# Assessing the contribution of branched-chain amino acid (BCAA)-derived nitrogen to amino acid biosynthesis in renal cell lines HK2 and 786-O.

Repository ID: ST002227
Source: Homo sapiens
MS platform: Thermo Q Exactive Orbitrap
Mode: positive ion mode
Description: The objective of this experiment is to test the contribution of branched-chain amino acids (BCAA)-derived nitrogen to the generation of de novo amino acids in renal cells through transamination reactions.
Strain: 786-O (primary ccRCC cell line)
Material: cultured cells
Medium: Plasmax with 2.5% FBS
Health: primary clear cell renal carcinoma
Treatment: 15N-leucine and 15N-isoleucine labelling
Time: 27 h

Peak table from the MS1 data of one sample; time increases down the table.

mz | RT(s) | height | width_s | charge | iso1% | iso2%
247.226 | 765 | 1.1e5 | 73 | - | - | -
618.444 | 766 | 1.3e6 | 21 | 1 | 37 | -
618.320 | 766 | 1.1e6 | 26 | 1 | 60 | -
706.792 | 766 | 9.1e5 | 25 | - | - | -
707.506 | 766 | 6.4e5 | 33 | - | - | -
707.648 | 766 | 4.5e5 | 11 | - | - | -
705.794 | 766 | 3.3e5 | 9 | - | - | -
244.237 | 766 | 2.4e5 | 21 | - | - | -
139.116 | 766 | 2.0e5 | 6 | - | - | -
244.201 | 766 | 1.7e5 | 16 | - | - | -
283.018 | 766 | 1.6e5 | 10 | - | - | -
261.036 | 766 | 1.2e5 | 13 | - | - | -
706.080 | 767 | 8.7e5 | 23 | - | - | -
500.815 | 767 | 1.5e5 | 48 | - | - | -
162.075 | 767 | 1.4e5 | 106 | - | - | -
230.185 | 767 | 1.0e5 | 11 | - | - | -
278.099 | 768 | 9.5e5 | 10 | 1 | 10 | -
705.936 | 768 | 4.8e5 | 33 | - | - | -
204.170 | 768 | 1.8e5 | 20 | - | - | -
484.275 | 768 | 1.5e5 | 10 | - | - | -
97.039 | 768 | 1.1e5 | 231 | - | - | -
474.824 | 768 | 1.0e5 | 15 | - | - | -
83.060 | 770 | 1.3e6 | 81 | - | - | -
100.591 | 770 | 1.1e6 | 14 | - | - | -
617.820 | 770 | 8.0e5 | 31 | - | - | -
706.507 | 770 | 5.2e5 | 25 | - | - | -
238.091 | 770 | 4.7e5 | 13 | - | - | -
243.139 | 770 | 3.1e5 | 11 | - | - | -
550.284 | 770 | 2.1e5 | 11 | - | - | -
198.112 | 770 | 1.4e5 | 116 | - | - | -
236.148 | 770 | 1.2e5 | 78 | - | - | -
169.133 | 770 | 1.0e5 | 18 | - | - | -
618.071 | 771 | 1.3e6 | 24 | - | - | -
617.945 | 771 | 1.2e6 | 33 | - | - | -
262.906 | 771 | 6.5e5 | 64 | - | - | -
706.365 | 771 | 5.4e5 | 24 | - | - | -
126.115 | 771 | 5.3e5 | 15 | - | - | -
619.568 | 771 | 3.4e5 | 16 | - | - | -
101.093 | 771 | 2.1e5 | 9 | - | - | -
305.096 | 771 | 2.1e5 | 10 | - | - | -
98.984 | 772 | 8.1e5 | 9 | - | - | -
139.117 | 772 | 2.6e5 | 11 | - | - | -
139.127 | 772 | 2.2e5 | 14 | - | - | -
139.105 | 772 | 1.2e5 | 8 | - | - | -
139.130 | 772 | 1.1e5 | 11 | - | - | -
744.080 | 772 | 1.1e5 | 11 | - | - | -
706.223 | 773 | 8.3e5 | 31 | - | - | -
550.173 | 773 | 1.3e5 | 19 | - | - | -
707.362 | 775 | 8.6e5 | 34 | - | - | -
256.165 | 775 | 2.2e5 | 187 | - | - | -
212.138 | 775 | 1.3e5 | 24 | - | - | -
619.193 | 776 | 1.1e6 | 28 | - | - | -
706.649 | 776 | 6.2e5 | 31 | - | - | -
712.147 | 776 | 1.0e5 | 26 | - | - | -
382.864 | 777 | 2.8e5 | 37 | - | - | -
713.145 | 777 | 1.3e5 | 14 | - | - | -
480.841 | 777 | 1.3e5 | 62 | - | - | -
138.066 | 777 | 1.1e5 | 42 | - | - | -
258.216 | 778 | 1.4e5 | 34 | - | - | -
187.107 | 778 | 1.4e5 | 20 | - | - | -
252.158 | 778 | 1.0e5 | 107 | - | - | -
238.037 | 781 | 1.5e5 | 11 | - | - | -
422.034 | 781 | 1.1e5 | 20 | - | - | -
175.143 | 782 | 3.0e5 | 60 | - | - | -
216.170 | 783 | 2.1e5 | 16 | - | - | -
712.787 | 783 | 1.2e5 | 30 | - | - | -
746.095 | 785 | 3.4e5 | 10 | 1 | 34 | -
709.645 | 785 | 2.8e5 | 38 | - | - | -
303.274 | 785 | 2.5e5 | 38 | - | - | -
160.075 | 785 | 1.3e5 | 31 | - | - | -
276.195 | 786 | 8.8e5 | 397 | - | - | -
129.612 | 786 | 3.4e5 | 33 | - | - | -
262.896 | 786 | 1.7e5 | 15 | - | - | -
152.141 | 786 | 1.3e5 | 38 | - | - | -
262.887 | 789 | 1.2e5 | 8 | - | - | -
142.938 | 790 | 1.8e5 | 13 | - | - | -
98.984 | 791 | 7.0e5 | 20 | - | - | -
711.358 | 791 | 3.2e5 | 30 | - | - | -
613.157 | 791 | 2.2e5 | 14 | 1 | 57 | -
212.063 | 791 | 1.5e5 | 18 | - | - | -
712.860 | 791 | 1.5e5 | 11 | - | - | -
100.039 | 791 | 1.3e5 | 65 | - | - | -
164.128 | 792 | 9.4e5 | 16 | 1 | 8 | -
212.084 | 792 | 3.7e5 | 53 | - | - | -
307.082 | 792 | 2.6e5 | 13 | 2 | 52 | -
262.050 | 792 | 2.1e5 | 26 | - | - | -
212.126 | 792 | 1.7e5 | 24 | - | - | -
164.920 | 792 | 1.4e5 | 19 | - | - | -
258.180 | 792 | 1.1e5 | 21 | - | - | -
270.180 | 792 | 1.0e5 | 53 | - | - | -
621.191 | 794 | 3.0e5 | 47 | - | - | -
712.004 | 794 | 2.2e5 | 8 | 1 | 68 | -
143.117 | 794 | 1.6e5 | 47 | - | - | -
263.086 | 794 | 1.4e5 | 10 | - | - | -
258.109 | 795 | 1.0e6 | 5 | - | - | -
711.072 | 795 | 6.1e5 | 34 | - | - | -
710.502 | 795 | 5.7e5 | 35 | - | - | -
710.360 | 795 | 5.5e5 | 29 | - | - | -
212.105 | 795 | 3.4e5 | 47 | - | - | -
162.112 | 795 | 1.9e5 | 9 | - | - | -
711.644 | 795 | 1.7e5 | 19 | - | - | -
249.071 | 795 | 1.3e5 | 10 | - | - | -
712.931 | 795 | 1.3e5 | 24 | - | - | -
165.113 | 795 | 1.2e5 | 29 | - | - | -
712.218 | 796 | 1.5e5 | 20 | - | - | -
621.065 | 796 | 1.5e5 | 43 | - | - | -
710.786 | 797 | 8.5e5 | 38 | - | - | -
621.691 | 797 | 3.3e5 | 44 | 1 | 41 | -
212.061 | 797 | 1.8e5 | 19 | - | - | -
212.108 | 797 | 1.4e5 | 42 | - | - | -
304.270 | 797 | 1.2e5 | 20 | - | - | -
151.111 | 797 | 1.0e5 | 129 | - | - | -
710.644 | 799 | 6.9e5 | 33 | - | - | -
622.064 | 799 | 3.9e5 | 35 | - | - | -
621.441 | 799 | 3.6e5 | 29 | 2 | 124 | -
571.996 | 799 | 1.6e5 | 37 | - | - | -
709.788 | 800 | 5.5e5 | 34 | - | - | -
710.217 | 800 | 5.5e5 | 28 | - | - | -
621.316 | 800 | 4.7e5 | 18 | - | - | -
342.201 | 800 | 2.2e5 | 38 | - | - | -
529.984 | 800 | 1.7e5 | 35 | - | - | -
142.086 | 800 | 1.2e5 | 132 | - | - | -
242.185 | 800 | 1.1e5 | 18 | - | - | -
508.998 | 801 | 9.6e5 | 39 | 1 | 18 | -
710.075 | 801 | 6.6e5 | 34 | - | - | -
711.501 | 801 | 2.8e5 | 29 | - | - | -
98.984 | 802 | 7.5e5 | 10 | - | - | -
621.566 | 802 | 3.2e5 | 18 | - | - | -
212.086 | 802 | 3.0e5 | 47 | - | - | -
288.191 | 802 | 2.0e5 | 16 | - | - | -
315.157 | 802 | 1.3e5 | 49 | - | - | -
710.929 | 804 | 7.3e5 | 37 | - | - | -
709.931 | 804 | 7.2e5 | 34 | - | - | -
622.189 | 804 | 3.8e5 | 33 | - | - | -
621.815 | 804 | 3.1e5 | 33 | - | - | -
570.997 | 804 | 2.5e5 | 40 | - | - | -
622.564 | 804 | 2.3e5 | 26 | - | - | -
529.969 | 804 | 1.7e5 | 40 | 1 | 45 | 41
103.108 | 804 | 1.5e5 | 30 | - | - | -
137.609 | 804 | 1.5e5 | 11 | - | - | -
188.115 | 804 | 1.5e5 | 10 | - | - | -
320.264 | 804 | 1.3e5 | 14 | - | - | -
154.086 | 804 | 1.1e5 | 136 | - | - | -
155.117 | 805 | 3.3e5 | 29 | - | - | -
153.130 | 805 | 2.1e5 | 10 | - | - | -
139.050 | 805 | 1.7e5 | 54 | - | - | -
280.163 | 805 | 1.6e5 | 77 | - | - | -
715.802 | 805 | 1.3e5 | 6 | - | - | -
98.984 | 806 | 7.9e5 | 6 | - | - | -
148.096 | 806 | 1.1e5 | 53 | - | - | -
711.215 | 807 | 4.2e5 | 37 | 1 | 31 | -
233.197 | 807 | 3.6e5 | 13 | - | - | -
98.096 | 807 | 1.7e5 | 38 | - | - | -
188.127 | 807 | 1.2e5 | 74 | - | - | -
204.235 | 807 | 1.2e5 | 23 | - | - | -
712.147 | 809 | 1.3e5 | 28 | - | - | -
165.113 | 809 | 1.0e5 | 24 | - | - | -
212.080 | 809 | 1.0e5 | 18 | - | - | -
102.607 | 810 | 1.3e6 | 31 | - | - | -
204.216 | 810 | 2.3e5 | 30 | - | - | -
247.093 | 810 | 2.2e5 | 48 | - | - | -
244.201 | 811 | 1.4e5 | 20 | - | - | -
110.071 | 814 | 1.5e5 | 48 | - | - | -
139.050 | 814 | 1.4e5 | 11 | - | - | -
711.786 | 814 | 1.3e5 | 35 | - | - | -
711.933 | 814 | 1.2e5 | 13 | - | - | -
215.015 | 814 | 1.0e5 | 18 | - | - | -
98.984 | 815 | 7.4e5 | 10 | - | - | -
205.204 | 815 | 3.5e5 | 30 | - | - | -
622.314 | 815 | 3.5e5 | 6 | - | - | -
712.076 | 816 | 1.7e5 | 21 | - | - | -
712.931 | 816 | 1.6e5 | 21 | - | - | -
204.198 | 819 | 2.0e5 | 16 | - | - | -
206.213 | 819 | 1.3e5 | 15 | - | - | -
302.146 | 819 | 1.2e5 | 37 | - | - | -
184.144 | 820 | 1.2e5 | 14 | - | - | -
712.859 | 821 | 1.6e5 | 14 | - | - | -
199.179 | 821 | 1.2e5 | 78 | - | - | -
137.058 | 823 | 4.9e5 | 19 | - | - | -
156.076 | 824 | 5.2e5 | 66 | - | - | -
125.107 | 824 | 5.0e5 | 18 | - | - | -
254.993 | 824 | 1.4e5 | 30 | - | - | -
116.107 | 824 | 1.2e5 | 47 | - | - | -
660.895 | 824 | 1.2e5 | 11 | - | - | -
186.159 | 824 | 1.1e5 | 16 | - | - | -
138.068 | 825 | 6.0e5 | 5 | - | - | -
262.123 | 825 | 1.8e5 | 31 | - | - | -
388.225 | 825 | 1.7e5 | 184 | - | - | -
399.143 | 825 | 1.7e5 | 26 | - | - | -
98.984 | 826 | 7.8e5 | 9 | - | - | -
170.128 | 826 | 1.1e5 | 87 | - | - | -
335.156 | 828 | 1.3e5 | 128 | - | - | -
128.107 | 828 | 1.2e5 | 67 | - | - | -
430.070 | 828 | 1.2e5 | 48 | - | - | -
159.065 | 828 | 1.1e5 | 55 | - | - | -
715.885 | 829 | 4.2e5 | 6 | 3 | 81 | -
661.280 | 829 | 2.8e5 | 5 | - | - | -
187.143 | 829 | 1.8e5 | 18 | - | - | -
170.139 | 829 | 1.1e5 | 11 | - | - | -
261.120 | 830 | 1.2e6 | 69 | - | - | -
